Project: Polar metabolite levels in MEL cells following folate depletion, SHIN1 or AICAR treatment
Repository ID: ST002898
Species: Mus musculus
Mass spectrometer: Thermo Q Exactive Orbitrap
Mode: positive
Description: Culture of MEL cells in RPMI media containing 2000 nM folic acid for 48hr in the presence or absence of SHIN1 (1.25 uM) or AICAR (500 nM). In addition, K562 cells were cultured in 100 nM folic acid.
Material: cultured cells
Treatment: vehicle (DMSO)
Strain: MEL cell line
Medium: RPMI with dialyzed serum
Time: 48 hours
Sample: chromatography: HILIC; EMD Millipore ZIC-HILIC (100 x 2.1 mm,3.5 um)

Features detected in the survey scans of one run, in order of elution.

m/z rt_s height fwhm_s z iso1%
146.981 191 4.6e5 9 - -
227.084 191 4.6e5 10 - -
203.091 191 4.0e5 13 - -
428.097 191 3.7e5 7 - -
334.094 191 3.7e5 10 - -
148.061 191 3.6e5 14 - -
362.072 191 3.6e5 26 - -
112.039 191 3.5e5 21 - -
253.128 191 3.4e5 17 - -
322.077 191 3.4e5 19 - -
799.669 191 3.3e5 14 - -
731.542 191 3.1e5 10 - -
431.080 191 2.7e5 11 - -
298.113 191 2.6e5 7 - -
255.098 191 2.5e5 6 - -
312.165 191 2.5e5 4 - -
229.119 191 2.5e5 9 - -
259.093 192 2.2e6 23 1 11
170.093 192 2.1e6 17 - -
216.087 192 9.4e5 21 - -
204.087 192 9.4e5 33 - -
405.119 192 8.6e5 10 - -
114.055 192 7.8e5 16 - -
248.113 192 7.5e5 24 - -
601.102 192 6.3e5 16 - -
406.145 192 5.8e5 10 1 33
325.124 192 4.1e5 7 - -
419.147 192 4.1e5 10 - -
374.119 192 3.9e5 26 - -
257.113 192 3.7e5 10 - -
405.132 192 3.7e5 10 - -
498.146 192 3.6e5 9 - -
321.129 192 3.6e5 34 - -
236.040 192 3.4e5 23 - -
313.103 192 3.3e5 20 - -
88.039 192 3.2e5 24 - -
812.672 192 3.2e5 6 - -
238.092 192 3.1e5 11 - -
391.085 192 3.1e5 29 - -
233.113 192 2.9e5 13 - -
509.093 192 2.8e5 4 - -
305.061 192 2.8e5 11 - -
246.097 194 2.1e6 20 - -
199.108 194 6.6e5 17 - -
188.092 194 4.5e5 17 - -
146.081 194 3.9e5 9 - -
510.090 194 3.8e5 9 - -
251.096 194 2.9e5 6 - -
401.100 194 2.8e5 19 - -
267.083 194 2.7e5 11 - -
281.125 194 2.4e5 16 - -
319.131 195 2.0e6 7 1 16
295.064 195 1.1e6 10 - -
484.147 195 9.6e5 8 1 18
391.104 195 9.3e5 10 - -
495.126 195 9.2e5 7 1 21
214.069 195 9.1e5 13 - -
400.152 195 8.6e5 9 1 24
355.064 195 6.3e5 13 - -
148.097 195 5.8e5 16 - -
161.092 195 5.8e5 17 - -
272.040 195 5.8e5 16 - -
212.103 195 5.6e5 27 - -
390.156 195 5.4e5 7 - -
162.076 195 5.3e5 20 - -
217.087 195 4.9e5 10 - -
142.620 195 4.4e5 21 - -
339.140 195 4.2e5 13 - -
340.133 195 3.8e5 10 - -
230.102 195 3.7e5 20 - -
494.130 195 3.4e5 9 - -
511.159 195 3.4e5 7 - -
219.074 195 3.3e5 7 - -
304.066 195 3.3e5 44 - -
318.135 195 3.2e5 7 - -
423.125 195 2.8e5 9 - -
374.038 195 2.8e5 9 - -
282.109 195 6.6e5 20 - -
279.135 195 4.1e5 16 - -
228.134 196 3.9e5 17 - -
469.184 196 3.7e5 7 - -
378.121 196 3.7e5 11 - -
318.043 196 2.6e5 11 - -
271.056 196 2.4e5 24 - -
386.138 198 1.2e6 9 1 18
299.105 198 1.1e6 7 1 19
198.076 198 9.7e5 19 - -
287.099 198 9.5e5 17 - -
306.082 198 9.5e5 17 1 21
393.103 198 5.2e5 9 - -
364.105 198 4.3e5 13 - -
385.141 198 4.1e5 9 - -
397.150 198 3.3e5 9 - -
774.599 198 2.7e5 14 - -
483.151 198 2.4e5 7 - -
246.125 198 2.4e5 6 - -
453.103 198 9.8e5 7 - -
200.103 199 2.1e6 23 - -
278.104 199 2.0e6 9 1 11
454.099 199 2.0e6 7 1 17
